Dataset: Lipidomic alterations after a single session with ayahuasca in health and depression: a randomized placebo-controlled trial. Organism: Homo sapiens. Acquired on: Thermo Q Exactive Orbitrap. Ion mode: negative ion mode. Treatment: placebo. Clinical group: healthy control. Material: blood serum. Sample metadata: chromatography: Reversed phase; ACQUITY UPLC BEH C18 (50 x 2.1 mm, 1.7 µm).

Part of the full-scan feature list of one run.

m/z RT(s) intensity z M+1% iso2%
550.840 584 9.6e4 - - -
241.181 584 9.5e4 - - -
209.934 584 8.8e4 - - -
355.978 585 1.2e5 - - -
141.012 586 2.0e5 - - -
141.024 586 1.3e5 - - -
478.986 586 1.0e5 - - -
219.999 587 1.2e5 - - -
275.150 587 1.1e5 - - -
347.171 587 8.5e4 - - -
234.158 588 1.6e5 - - -
216.916 588 1.5e5 - - -
246.994 588 9.5e4 - - -
361.223 588 8.5e4 - - -
568.353 588 1.6e5 - - -
363.043 588 1.4e5 - - -
252.979 588 1.2e5 - - -
225.113 588 1.0e5 - - -
159.103 588 9.9e4 - - -
621.299 589 2.6e5 - - -
465.335 589 1.7e5 - - -
778.587 589 1.6e5 - - -
463.328 589 1.3e5 - - -
217.086 589 1.3e5 - - -
644.357 589 1.0e5 - - -
387.166 589 7.9e4 - - -
146.025 590 1.9e5 - - -
122.033 590 1.3e5 - - -
689.557 590 1.3e5 - - -
270.252 590 1.2e5 - - -
516.935 590 1.1e5 - - -
301.980 590 7.9e4 - - -
156.998 591 1.7e5 - - -
803.261 591 1.4e5 - - -
216.004 591 1.2e5 - - -
163.040 591 1.1e5 - - -
389.218 591 1.0e5 - - -
169.017 591 1.5e5 - - -
280.974 591 1.4e5 - - -
315.181 591 1.2e5 - - -
229.045 591 1.1e5 - - -
156.005 591 1.1e5 - - -
327.145 591 1.1e5 - - -
141.092 591 1.1e5 - - -
359.084 591 1.0e5 - - -
159.976 591 1.0e5 - - -
433.316 591 9.1e4 - - -
224.023 591 8.9e4 - - -
241.145 592 1.5e5 - - -
162.020 592 1.3e5 - - -
371.208 592 1.3e5 - - -
200.174 594 1.5e5 - - -
403.233 594 1.1e5 - - -
711.304 594 8.9e4 - - -
217.017 594 1.5e5 - - -
257.052 594 1.3e5 - - -
126.905 594 1.3e5 - - -
619.567 594 1.3e5 - - -
298.247 594 1.2e5 - - -
467.286 595 1.7e5 - - -
543.230 595 1.3e5 - - -
465.352 595 1.1e5 - - -
733.550 596 2.1e5 - - -
209.934 596 1.5e5 - - -
217.087 596 1.5e5 - - -
407.265 596 1.4e5 - - -
478.985 596 1.3e5 - - -
471.291 596 1.3e5 - - -
291.008 596 1.1e5 - - -
347.171 596 9.2e4 - - -
353.343 596 2.7e5 - - -
141.011 596 2.7e5 - - -
375.166 596 1.6e5 - - -
767.285 596 1.3e5 - - -
346.879 596 1.2e5 - - -
183.005 596 8.3e4 - - -
227.165 597 1.9e5 - - -
293.891 597 1.5e5 - - -
475.254 597 1.4e5 - - -
377.004 597 1.4e5 - - -
241.057 597 1.0e5 - - -
677.289 597 9.5e4 - - -
116.929 598 1.3e5 - - -
588.306 598 9.4e4 - - -
159.103 598 8.7e4 - - -
653.584 599 3.0e5 - - -
202.029 599 2.8e5 - - -
228.045 599 2.2e5 - - -
364.889 599 1.6e5 - - -
255.124 599 1.4e5 - - -
671.296 599 1.7e5 - - -
681.301 599 1.3e5 - - -
469.312 599 1.3e5 - - -
453.395 600 1.5e5 - - -
215.165 600 1.0e5 - - -
617.269 600 9.8e4 - - -
209.969 601 1.9e5 - - -
224.023 601 1.5e5 - - -
531.284 601 1.5e5 - - -
333.156 601 1.2e5 - - -
234.976 601 1.2e5 - - -
287.187 601 1.2e5 - - -
127.076 601 1.1e5 - - -
828.282 601 1.1e5 - - -
419.229 601 1.1e5 - - -
315.181 601 1.1e5 - - -
387.330 601 9.9e4 - - -
509.316 601 1.3e5 - - -
433.208 601 1.2e5 - - -
603.306 602 2.1e5 - - -
512.330 602 1.3e5 - - -
563.541 602 1.0e5 - - -
635.324 602 9.6e4 - - -
768.316 603 1.4e5 - - -
644.357 603 1.4e5 - - -
173.045 603 1.3e5 - - -
677.608 603 1.2e5 - - -
391.316 603 1.1e5 - - -
330.947 603 1.1e5 - - -
393.268 604 1.6e5 - - -
369.301 604 1.4e5 - - -
634.328 604 1.2e5 - - -
202.997 605 2.4e5 - - -
417.322 605 2.1e5 - - -
173.082 605 1.2e5 - - -
922.579 606 1.9e5 - - -
345.155 606 1.8e5 - - -
180.067 606 1.6e5 - - -
178.095 606 1.4e5 - - -
354.014 606 1.2e5 - - -
116.929 606 1.2e5 - - -
301.078 606 1.8e5 - - -
359.208 606 1.4e5 - - -
431.030 606 1.3e5 - - -
173.118 606 1.3e5 - - -
243.160 606 1.3e5 - - -
403.197 607 2.2e5 - - -
550.529 607 2.1e5 - - -
245.103 607 1.5e5 - - -
378.985 608 1.4e5 - - -
327.254 609 1.6e5 - - -
393.171 609 1.4e5 - - -
289.129 609 1.3e5 - - -
415.234 609 1.9e5 - - -
415.197 609 1.7e5 - - -
461.240 609 1.7e5 - - -
285.271 609 1.7e5 - - -
271.228 609 1.6e5 - - -
445.244 609 1.5e5 - - -
229.144 609 1.3e5 - - -
338.914 610 1.8e5 - - -
194.989 610 1.8e5 - - -
449.098 610 1.8e5 - - -
496.890 610 1.6e5 - - -
661.526 610 1.5e5 - - -
343.176 610 1.4e5 - - -
661.347 611 1.7e5 - - -
486.310 611 1.7e5 - - -
178.943 611 1.1e5 - - -
767.287 611 2.6e5 - - -
228.045 612 2.6e5 - - -
229.108 612 1.8e5 - - -
113.061 612 1.6e5 - - -
369.301 612 1.5e5 - - -
561.326 613 3.3e5 - - -
172.142 613 2.6e5 - - -
621.582 613 2.3e5 - - -
922.579 614 2.1e5 - - -
471.282 614 1.9e5 - - -
301.078 614 1.9e5 - - -
276.931 614 1.8e5 - - -
141.011 614 3.7e5 - - -
183.033 614 2.6e5 - - -
211.134 614 2.0e5 - - -
353.929 614 1.7e5 - - -
563.284 615 2.3e5 - - -
283.192 615 2.1e5 - - -
501.416 615 2.1e5 - - -
216.989 615 1.7e5 - - -
802.264 615 1.7e5 - - -
301.166 615 1.7e5 - - -
409.405 616 3.3e5 - - -
301.011 616 2.1e5 - - -
537.292 616 2.0e5 - - -
199.098 616 2.3e5 - - -
328.885 616 1.7e5 - - -
665.609 617 2.2e5 - - -
257.103 617 2.0e5 - - -
416.942 617 1.7e5 - - -
487.290 617 1.7e5 - - -
510.919 618 3.3e5 - - -
225.113 618 2.4e5 - - -
437.276 618 2.4e5 - - -
203.029 618 2.3e5 - - -
135.045 618 2.2e5 - - -
512.838 618 1.7e5 - - -
157.051 618 1.6e5 - - -
227.129 618 1.6e5 - - -
256.946 618 4.1e5 - - -
537.313 618 3.5e5 - - -
